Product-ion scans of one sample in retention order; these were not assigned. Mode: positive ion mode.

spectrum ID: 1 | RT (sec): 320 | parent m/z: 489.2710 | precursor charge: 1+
55.0552, int 4
79.0554, int 8
93.0711, int 9
95.0870, int 5
104.9805, int 5
109.1029, int 7
121.1027, int 8
126.0238, int 15
134.8261, int 5
135.0826, int 6
137.0983, int 13
145.1027, int 6
149.0982, int 9
165.0936, int 100
177.0937, int 10
189.0931, int 10
203.1099, int 16
205.1250, int 8
208.0660, int 8
283.1745, int 8
301.1848, int 20
303.0687, int 5
311.7329, int 5
315.0507, int 5
426.1475, int 8
426.2012, int 88
$$$$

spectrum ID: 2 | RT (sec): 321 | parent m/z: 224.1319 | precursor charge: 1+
53.0397, int 3
58.0663, int 14
60.0819, int 9
79.0554, int 25
91.0556, int 20
93.0714, int 69
95.0505, int 6
103.0559, int 3
105.0467, int 3
113.9654, int 6
119.0511, int 10
121.0666, int 21
155.9769, int 4
165.0571, int 38
200.9760, int 3
224.1316, int 100
$$$$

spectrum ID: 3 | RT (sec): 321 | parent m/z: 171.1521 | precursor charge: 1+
55.0553, int 22
72.0456, int 100
83.0869, int 30
89.0723, int 94
100.1134, int 6
109.1031, int 6
111.0822, int 8
130.9683, int 5
148.9794, int 9
171.1518, int 98
$$$$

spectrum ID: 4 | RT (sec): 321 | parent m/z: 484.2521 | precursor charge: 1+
95.0868, int 5
110.0618, int 11
152.0728, int 19
166.0889, int 15
180.1046, int 15
198.1185, int 4
253.1373, int 5
271.1483, int 23
299.1438, int 5
303.1748, int 10
331.1708, int 34
359.1652, int 100
413.3082, int 5
484.2529, int 5
$$$$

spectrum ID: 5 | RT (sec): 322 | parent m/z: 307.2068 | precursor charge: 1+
55.0554, int 11
83.0868, int 12
122.0984, int 84
126.0934, int 9
164.1096, int 15
182.1205, int 100
247.1842, int 17
307.2063, int 20
$$$$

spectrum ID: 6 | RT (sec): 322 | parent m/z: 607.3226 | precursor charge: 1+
120.0827, int 6
124.0777, int 21
136.0780, int 4
138.0934, int 8
164.0731, int 10
180.1048, int 100
303.1750, int 40
482.2347, int 10
$$$$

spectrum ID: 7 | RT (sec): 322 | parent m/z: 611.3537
120.0824, int 4
124.0777, int 13
138.0935, int 7
164.0734, int 4
180.1048, int 100
181.1077, int 5
303.1750, int 35
$$$$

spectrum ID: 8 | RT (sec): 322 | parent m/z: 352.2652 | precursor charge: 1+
55.0553, int 8
83.0868, int 11
122.0984, int 68
126.0934, int 9
164.1089, int 14
182.1205, int 100
247.1837, int 13
289.1955, int 7
307.1742, int 5
307.2065, int 60
$$$$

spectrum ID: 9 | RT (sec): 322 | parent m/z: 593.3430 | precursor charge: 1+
136.0778, int 10
164.0728, int 11
211.1263, int 13
212.1337, int 8
225.1416, int 11
269.1319, int 5
270.1396, int 8
271.1486, int 9
283.1481, int 6
285.1641, int 36
343.1703, int 48
344.1779, int 100
468.2553, int 15
469.2641, int 9
593.3423, int 87
$$$$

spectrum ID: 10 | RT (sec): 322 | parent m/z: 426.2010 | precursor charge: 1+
55.0554, int 4
67.0554, int 6
93.0714, int 8
95.0871, int 5
109.1031, int 5
119.0870, int 4
121.1035, int 4
126.0244, int 12
137.0984, int 11
149.0986, int 8
165.0937, int 100
177.0936, int 7
189.0940, int 8
203.1099, int 22
205.1246, int 5
208.0674, int 9
273.1889, int 5
283.1736, int 9
301.1849, int 28
426.2019, int 23
$$$$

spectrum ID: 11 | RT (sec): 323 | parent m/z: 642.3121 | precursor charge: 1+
120.0828, int 8
124.0778, int 6
162.0939, int 100
166.0891, int 5
180.1050, int 6
206.0843, int 56
224.0959, int 5
517.2256, int 31
642.3159, int 11
$$$$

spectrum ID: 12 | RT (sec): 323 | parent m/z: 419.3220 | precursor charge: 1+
57.0710, int 56
71.0867, int 100
77.1078, int 4
79.0551, int 4
81.0713, int 5
85.0975, int 7
85.1025, int 56
95.0868, int 5
149.0258, int 90
156.9276, int 5
397.3873, int 6
404.9840, int 5
$$$$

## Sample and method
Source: Mus musculus
Acquired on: Q Exactive
Data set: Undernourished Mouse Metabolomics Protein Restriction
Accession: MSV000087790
